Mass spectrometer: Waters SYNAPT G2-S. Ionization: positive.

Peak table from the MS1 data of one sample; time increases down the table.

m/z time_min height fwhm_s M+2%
387.193 1.27 6.3e2 7 -
265.119 1.27 6.3e2 9 -
376.169 1.27 4.7e2 13 -
389.241 1.29 2.5e3 7 -
261.152 1.29 2.4e3 5 -
230.114 1.29 1.5e3 13 -
396.151 1.29 7.1e2 6 -
421.218 1.29 6.9e2 12 -
340.197 1.29 6.4e2 7 -
319.150 1.29 5.9e2 11 -
500.244 1.29 5.8e2 9 -
279.094 1.31 6.6e3 114 -
483.093 1.31 6.0e3 5 -
359.192 1.31 2.6e3 6 -
515.042 1.31 2.5e3 5 -
317.997 1.31 2.4e3 6 -
109.065 1.31 2.1e3 6 -
421.969 1.31 1.3e3 9 -
351.176 1.31 1.1e3 11 -
370.209 1.31 1.1e3 10 -
437.945 1.31 1.1e3 9 -
267.134 1.31 9.8e2 16 -
375.187 1.31 7.0e2 22 -
117.058 1.31 6.9e2 7 -
356.192 1.31 6.9e2 26 -
399.997 1.31 6.5e2 12 -
232.135 1.31 6.3e2 9 -
341.182 1.31 5.9e2 10 -
562.253 1.31 5.4e2 18 -
391.182 1.31 5.4e2 10 -
537.023 1.31 4.5e2 5 -
204.063 1.32 6.9e3 7 -
399.235 1.32 5.2e3 31 -
226.045 1.32 1.8e3 9 -
130.087 1.32 1.8e3 17 -
361.243 1.32 1.3e3 8 -
490.214 1.32 1.1e3 28 -
216.098 1.32 1.1e3 7 -
262.203 1.32 1.1e3 7 -
302.019 1.32 1.0e3 7 -
254.112 1.32 9.7e2 10 -
333.974 1.32 8.9e2 9 -
318.130 1.32 8.5e2 12 -
295.129 1.32 8.5e2 14 -
322.077 1.32 8.3e2 5 -
417.074 1.32 7.3e2 4 -
338.054 1.32 7.2e2 7 -
135.068 1.32 7.2e2 9 -
107.049 1.32 6.7e2 18 -
456.236 1.32 5.5e2 11 -
848.302 1.32 5.1e2 4 -
248.077 1.32 4.4e2 7 -
121.065 1.34 7.9e3 6 -
243.170 1.34 7.9e3 8 -
386.167 1.34 6.5e3 7 -
405.281 1.34 4.0e3 7 -
129.102 1.34 3.4e3 7 -
385.129 1.34 1.5e3 10 -
369.142 1.34 1.4e3 7 -
298.116 1.34 1.2e3 13 -
352.197 1.34 1.1e3 8 -
304.154 1.34 1.1e3 6 -
259.129 1.34 8.5e2 5 -
479.038 1.34 8.2e2 10 -
528.095 1.34 7.5e2 8 -
198.082 1.34 6.2e2 7 -
408.149 1.36 4.5e3 8 -
416.178 1.36 2.2e3 9 -
204.134 1.36 2.1e3 18 -
157.109 1.36 7.3e2 11 -
353.179 1.36 6.2e2 9 -
187.144 1.36 6.1e2 32 -
226.114 1.36 5.8e2 9 -
199.144 1.36 5.2e2 8 -
433.114 1.36 4.7e2 9 -
247.129 1.39 9.2e3 15 -
326.124 1.39 4.6e3 13 -
221.092 1.39 3.2e3 10 -
267.058 1.39 2.7e3 6 -
485.055 1.39 2.2e3 14 -
344.135 1.39 1.3e3 17 -
331.197 1.39 1.0e3 8 -
203.089 1.39 6.6e2 11 -
417.242 1.39 6.6e2 8 -
425.201 1.39 5.0e2 14 -
300.144 1.40 3.7e3 9 -
375.226 1.40 3.4e3 7 -
255.132 1.40 3.0e3 19 -
231.170 1.40 2.3e3 44 -
259.030 1.40 1.9e3 7 -
438.159 1.40 1.8e3 8 -
408.198 1.40 1.4e3 12 -
158.060 1.40 1.2e3 11 -
382.837 1.40 9.2e2 9 -
156.981 1.40 7.1e2 9 -
336.228 1.40 5.6e2 8 -
174.991 1.40 5.3e2 8 -
275.007 1.42 1.5e3 6 -
241.025 1.42 1.1e3 6 -
270.113 1.42 1.1e3 15 -
197.090 1.42 8.3e2 5 -
288.075 1.42 7.9e2 5 -
390.187 1.42 7.0e2 13 -
397.168 1.42 6.2e2 24 -
292.131 1.42 4.9e2 16 -
402.240 1.42 4.5e2 7 -
229.155 1.44 5.0e3 32 -
237.135 1.44 3.1e3 8 -
209.092 1.44 1.7e3 17 -
283.135 1.44 1.3e3 7 -
524.768 1.44 1.1e3 44 -
361.172 1.44 1.1e3 13 -
424.104 1.44 9.6e2 9 -
181.097 1.44 9.2e2 31 -
286.147 1.44 7.3e2 11 -
403.226 1.44 7.2e2 13 -
318.166 1.44 7.2e2 18 -
272.097 1.44 5.5e2 5 -
395.201 1.44 4.4e2 19 -
422.250 1.45 7.4e3 6 -
211.106 1.45 1.7e3 25 -
228.106 1.45 1.5e3 25 -
367.111 1.45 1.1e3 18 -
398.204 1.45 9.8e2 13 -
329.183 1.45 9.2e2 5 -
346.161 1.45 7.5e2 14 -
644.717 1.45 7.5e2 9 -
282.140 1.47 9.2e3 8 -
261.156 1.47 4.6e3 6 -
118.086 1.47 4.3e3 25 -
183.113 1.47 2.0e3 8 -
415.193 1.47 1.8e3 9 -
241.030 1.47 8.3e2 9 -
420.793 1.47 7.4e2 10 -
485.182 1.47 5.4e2 10 -
269.110 1.49 5.8e3 13 -
233.113 1.49 2.1e3 9 -
417.188 1.49 1.6e3 7 -
384.187 1.49 1.3e3 6 -
391.193 1.49 6.2e2 5 -
393.972 1.49 4.7e2 10 -
255.095 1.51 1.4e3 8 -
383.143 1.51 1.0e3 13 -
174.129 1.51 6.7e2 11 -
377.191 1.51 5.5e2 16 -
310.178 1.51 4.4e2 9 -
333.106 1.52 3.2e3 7 -
405.282 1.52 3.1e3 6 -
271.176 1.52 3.0e3 7 -
274.103 1.52 2.7e3 7 -
329.145 1.52 1.2e3 6 -
417.246 1.52 1.2e3 16 -
328.153 1.52 1.1e3 11 -
608.907 1.52 9.8e2 12 -
143.118 1.52 4.8e2 25 -
146.060 1.54 4.9e3 10 -
237.087 1.54 3.8e3 9 -
359.265 1.54 1.9e3 6 -
376.228 1.54 6.5e2 7 -
262.138 1.54 6.1e2 5 -
305.971 1.54 5.3e2 11 -
283.992 1.54 5.0e2 12 -
347.025 1.56 8.1e3 11 -
466.974 1.56 2.4e3 12 -
369.016 1.56 2.1e3 13 -
488.957 1.56 1.9e3 12 -
351.127 1.56 1.6e3 6 -
399.111 1.56 1.4e3 12 -
342.213 1.56 1.3e3 6 -
268.016 1.56 1.3e3 10 -
371.991 1.56 9.7e2 12 -
527.978 1.56 7.5e2 10 -
317.115 1.56 6.7e2 7 -
459.183 1.56 5.8e2 7 -
286.028 1.56 5.1e2 10 -
416.260 1.56 5.1e2 6 -
527.293 1.56 5.0e2 28 -
750.837 1.56 4.8e2 4 -
198.087 1.57 7.7e3 8 -
132.102 1.57 4.8e3 18 -
176.066 1.57 2.1e3 12 -
180.077 1.57 2.0e3 8 -
248.133 1.57 1.2e3 19 -
415.084 1.57 1.2e3 11 -
383.214 1.57 1.2e3 16 -
387.966 1.57 1.2e3 13 -
516.230 1.57 9.8e2 10 -
338.144 1.57 9.7e2 9 -
243.077 1.57 7.7e2 11 -
249.049 1.57 5.8e2 6 -
348.175 1.57 5.0e2 11 -
386.046 1.59 3.6e3 13 -
138.066 1.59 1.9e3 8 -
253.079 1.59 1.2e3 8 -
330.164 1.59 8.8e2 10 -
361.244 1.59 7.4e2 11 -
415.188 1.59 6.2e2 4 -
425.920 1.59 6.0e2 16 -
437.065 1.59 5.7e2 11 -
358.196 1.59 5.7e2 20 -
